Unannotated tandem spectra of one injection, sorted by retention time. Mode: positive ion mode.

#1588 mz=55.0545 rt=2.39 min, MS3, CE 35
[53.4906,1000]
[51.3254,957]
[52.1979,930]

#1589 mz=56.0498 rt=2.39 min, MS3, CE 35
[56.0499,1000]
[52.5282,203]
[52.4139,172]

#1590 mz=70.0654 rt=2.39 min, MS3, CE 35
[70.0654,1000]
[68.0503,54]

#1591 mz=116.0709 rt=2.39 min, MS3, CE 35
[75.8894,1000]

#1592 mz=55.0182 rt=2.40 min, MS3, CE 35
[50.6081,1000]
[50.7069,955]
[51.6527,786]
[51.1824,747]
[50.8521,710]

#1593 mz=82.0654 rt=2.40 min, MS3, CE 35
[55.0545,1000]
[82.0645,626]
[67.0420,359]
[56.7741,321]
[53.0388,288]

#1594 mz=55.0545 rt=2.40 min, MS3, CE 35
[52.0138,1000]
[50.1158,917]
[50.8810,899]

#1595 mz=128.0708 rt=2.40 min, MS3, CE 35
[128.0428,1000]

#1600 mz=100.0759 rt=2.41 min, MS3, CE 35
[100.0760,1000]
[56.0496,460]
[55.0545,105]
[82.0655,64]
[72.0816,43]
[77.2747,38]
[58.8409,33]
[56.3650,32]
[53.3757,31]
[67.8682,31]

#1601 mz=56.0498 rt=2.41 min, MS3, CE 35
[56.0498,1000]

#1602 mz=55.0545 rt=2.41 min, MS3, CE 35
[53.5241,1000]

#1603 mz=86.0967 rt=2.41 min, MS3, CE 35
[86.0967,1000]
[69.0701,127]

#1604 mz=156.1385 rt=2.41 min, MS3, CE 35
[69.6138,1000]
[83.1636,781]

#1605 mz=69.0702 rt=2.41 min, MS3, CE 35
[53.7424,1000]
[64.4159,979]
[63.7403,957]
[51.9654,951]
[62.0195,913]
[60.5176,873]
[67.5060,856]
[67.0707,837]
[51.2046,827]
[52.6179,825]
[51.6399,816]
[55.4237,771]
[53.0033,733]
[50.1244,669]

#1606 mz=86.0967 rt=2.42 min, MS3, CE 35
[86.0966,1000]
[62.8813,490]
[56.3307,458]
[60.6887,450]

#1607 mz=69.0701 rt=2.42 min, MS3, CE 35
[58.6026,1000]
[61.8565,862]
[67.1582,785]
[55.2789,780]
[64.5055,772]
[66.5322,743]
[55.6523,724]
[58.5896,720]
[60.2074,682]
[56.4833,681]

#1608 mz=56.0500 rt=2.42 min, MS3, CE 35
[52.0901,1000]
[51.4250,822]
[52.6521,652]

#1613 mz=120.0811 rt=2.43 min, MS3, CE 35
[103.0544,1000]
[120.0809,577]
[91.0544,157]
[93.0700,154]
[77.0388,125]
[95.0494,51]
[118.0653,22]
[79.0544,12]
[94.0648,10]

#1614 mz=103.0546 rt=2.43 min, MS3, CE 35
[77.0388,1000]
[103.0545,688]
[95.0494,358]
[51.0232,48]

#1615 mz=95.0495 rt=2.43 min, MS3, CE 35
[77.0383,1000]
[91.0548,389]
[95.0492,364]
[57.1686,205]
[86.7821,199]
[71.6288,190]
[62.2773,186]

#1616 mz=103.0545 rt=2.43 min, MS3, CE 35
[77.0388,1000]
[103.0544,700]
[95.0494,285]
[51.0232,57]

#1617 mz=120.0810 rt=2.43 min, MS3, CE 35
[103.0543,1000]
[120.0809,733]
[77.0391,161]
[91.0548,156]
[93.0704,140]
[118.0652,102]
[95.0495,55]

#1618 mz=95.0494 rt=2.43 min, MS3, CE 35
[77.0388,1000]
[95.0494,644]
[51.0233,178]
[69.7483,36]

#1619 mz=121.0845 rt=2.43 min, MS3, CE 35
[104.0578,1000]
[121.0844,583]
[103.0543,182]
[94.0737,118]
[92.0581,109]
[78.0420,94]
[77.0390,71]
[91.0545,45]
[93.0705,38]
[95.0492,37]
[96.0530,36]
[72.3046,20]
[103.6334,20]
[74.0757,14]

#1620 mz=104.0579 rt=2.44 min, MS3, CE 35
[104.0580,1000]
[78.0423,991]
[77.0388,518]
[96.0529,407]
[95.0489,206]
[52.4624,41]
[71.6809,38]
[75.1959,37]

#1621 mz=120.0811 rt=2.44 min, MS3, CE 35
[103.0544,1000]
[104.0581,816]
[120.0806,486]
[92.0575,268]
[91.0547,268]
[77.0388,160]
[78.0423,157]
[70.6674,114]

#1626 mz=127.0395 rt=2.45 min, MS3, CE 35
[127.0390,1000]
[53.0390,128]
[109.0286,87]
[55.0186,30]
[81.0338,26]
[53.8781,25]
[77.5314,22]

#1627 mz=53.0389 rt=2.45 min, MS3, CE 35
[53.0389,1000]
[51.0234,754]

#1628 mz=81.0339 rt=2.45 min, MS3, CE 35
[53.0388,1000]
[79.0541,266]
[81.0337,240]
[51.0233,88]
[79.0455,54]
[77.0396,53]

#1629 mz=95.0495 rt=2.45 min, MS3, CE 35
[77.0388,1000]
[95.0495,794]
[85.0934,189]

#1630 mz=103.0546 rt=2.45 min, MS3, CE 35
[77.0396,1000]

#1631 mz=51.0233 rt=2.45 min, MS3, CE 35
[51.0233,1000]
[50.0154,801]

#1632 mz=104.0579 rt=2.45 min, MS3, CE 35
[78.0423,1000]
[104.0579,913]
[77.0390,410]
[96.0528,238]
[95.0496,132]
[84.3782,57]
[50.5351,47]

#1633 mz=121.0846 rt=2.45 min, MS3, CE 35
[104.0581,1000]
[121.0847,433]

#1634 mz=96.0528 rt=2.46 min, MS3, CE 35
[78.0423,1000]
[96.0530,799]
[50.3680,241]
[77.0394,233]
[73.3883,230]

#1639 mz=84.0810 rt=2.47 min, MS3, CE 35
[84.0810,1000]
[56.0497,374]
[82.0650,87]
[55.0545,38]
[69.0578,21]
[71.0288,19]
[67.0548,18]
[62.2736,18]

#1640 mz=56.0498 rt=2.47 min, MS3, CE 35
[50.5711,1000]
[52.2159,987]
[50.8447,904]
[53.7897,766]
[51.8195,685]

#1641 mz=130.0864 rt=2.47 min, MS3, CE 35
[84.0800,1000]
[91.0268,956]
[72.1761,903]
[80.7997,865]

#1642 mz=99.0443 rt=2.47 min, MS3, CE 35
[92.0159,1000]
[58.8354,847]
[71.6398,812]
[55.2165,782]
[87.5481,728]
[64.1796,711]
[66.1172,699]
[88.6451,672]
[53.9987,665]
[66.4680,659]
[59.8884,640]
[86.8101,635]
[59.6199,612]
[89.3027,605]
[58.2387,601]
[55.7228,600]
[82.8240,592]
[83.3891,590]

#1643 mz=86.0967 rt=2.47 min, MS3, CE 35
[86.0968,1000]
[66.7381,249]
[76.4128,236]

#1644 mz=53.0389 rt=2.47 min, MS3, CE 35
[50.5543,1000]

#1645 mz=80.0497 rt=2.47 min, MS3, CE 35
[80.0497,1000]
[53.0390,160]

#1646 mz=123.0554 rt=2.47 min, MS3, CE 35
[123.0556,1000]
[80.0496,906]
[96.0450,220]
[75.1696,159]
[89.3111,152]
[90.4329,135]

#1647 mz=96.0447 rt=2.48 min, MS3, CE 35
[96.0445,1000]
[78.0342,343]

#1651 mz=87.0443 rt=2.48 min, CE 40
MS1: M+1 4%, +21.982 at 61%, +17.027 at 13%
[87.0443,1000]
[59.0496,438]

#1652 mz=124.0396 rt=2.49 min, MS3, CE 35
[124.0396,1000]
[80.0497,501]
[78.0340,257]
[96.0449,144]
[71.9636,39]
[55.4112,35]

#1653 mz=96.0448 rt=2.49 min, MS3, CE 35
[96.0445,1000]
[78.0340,200]
[68.0497,94]
[71.6810,33]

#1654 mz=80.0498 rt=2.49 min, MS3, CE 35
[80.0497,1000]
[53.0388,154]
[60.9267,16]

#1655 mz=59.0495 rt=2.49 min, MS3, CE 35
[54.4883,1000]
[53.8267,996]
[56.9402,802]

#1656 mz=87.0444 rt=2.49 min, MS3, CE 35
[75.4373,1000]
[70.2766,870]

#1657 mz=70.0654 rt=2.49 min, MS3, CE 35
[70.0655,1000]

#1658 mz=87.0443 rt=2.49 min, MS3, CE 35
[62.7960,1000]
[59.0341,864]
[71.7509,862]
[56.4955,817]
[76.5553,798]
[74.3434,792]
[53.6405,790]
[62.8842,790]
[69.5792,790]
[75.4361,750]
[84.4351,747]
[66.0717,721]
[59.8568,704]
[50.6040,692]
[81.6504,681]
[74.5299,670]
[66.0623,647]
[51.0582,634]

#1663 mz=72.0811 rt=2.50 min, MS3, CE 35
[72.0810,1000]
[70.0652,223]
[57.0575,164]
[56.0500,146]
[55.0546,85]

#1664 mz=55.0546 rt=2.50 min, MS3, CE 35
[51.4034,1000]
[55.0544,954]
[52.9964,825]
[51.0535,690]

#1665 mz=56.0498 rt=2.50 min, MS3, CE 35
[56.0498,1000]

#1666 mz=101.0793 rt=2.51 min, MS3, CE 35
[101.0794,1000]
[57.0530,306]

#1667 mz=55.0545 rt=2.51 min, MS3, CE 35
[50.8788,1000]
[52.2867,977]

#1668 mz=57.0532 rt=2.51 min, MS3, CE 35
[52.6204,1000]
[52.0605,872]
[55.3355,770]
[53.2585,739]

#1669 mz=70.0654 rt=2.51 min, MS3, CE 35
[70.0653,1000]
[55.3257,51]
[58.2865,46]

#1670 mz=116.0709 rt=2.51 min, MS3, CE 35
[71.8797,1000]
[67.0028,970]
[89.7949,962]
[59.1990,917]

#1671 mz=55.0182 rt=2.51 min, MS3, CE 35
[51.3511,1000]
[50.5260,998]

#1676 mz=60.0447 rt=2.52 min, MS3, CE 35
[60.0443,1000]
[52.2535,718]
[51.5808,698]
[50.3687,664]
[52.5328,657]
[56.7167,651]
[52.5691,637]

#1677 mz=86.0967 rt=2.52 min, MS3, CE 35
[57.0577,1000]
[56.0496,455]
[69.8914,437]
[54.7645,401]
[57.6667,393]
[52.5422,368]

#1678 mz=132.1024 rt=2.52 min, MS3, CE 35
[64.8739,1000]
[53.6242,976]

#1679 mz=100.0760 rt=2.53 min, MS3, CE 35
[100.0759,1000]
[56.0497,514]
[55.0545,104]
[82.0652,87]
[59.0706,58]

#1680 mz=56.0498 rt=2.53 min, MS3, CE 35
[54.2201,1000]
[50.7124,828]
[56.0501,774]
[50.8449,771]
[51.5378,682]

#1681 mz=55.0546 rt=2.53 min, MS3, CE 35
[50.3564,1000]

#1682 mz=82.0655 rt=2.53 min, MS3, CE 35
[55.0547,1000]
[82.0655,503]
[67.0422,446]
[79.6054,303]
[57.2920,257]

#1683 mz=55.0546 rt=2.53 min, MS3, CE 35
[50.6849,1000]
[50.2799,787]
[50.8763,763]

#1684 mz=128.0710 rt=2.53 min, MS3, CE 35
[64.0097,1000]
[84.9525,988]

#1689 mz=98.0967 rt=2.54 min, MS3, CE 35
[98.0966,1000]
[70.0654,383]
[56.0499,94]

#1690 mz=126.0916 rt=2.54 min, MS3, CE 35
[126.0913,1000]
[98.0966,140]
[67.4600,91]

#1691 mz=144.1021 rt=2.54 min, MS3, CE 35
[70.8806,1000]
[85.2862,834]

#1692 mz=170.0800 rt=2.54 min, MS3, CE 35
[84.0559,1000]
[170.0805,447]
[58.0530,409]
[148.1737,159]
[158.8534,103]
[119.1305,97]

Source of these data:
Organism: Homo sapiens
Instrument: Thermo Fusion Tribrid Orbitrap
Sample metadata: material: feces; extract: 80% methanol with 0.1% formic acid; treatment: defined diet; chromatography: Reversed phase; BEH C18 column (2.1 × 100 mm, 1.7 µm particle size; )
Project: Global profiling for human feces
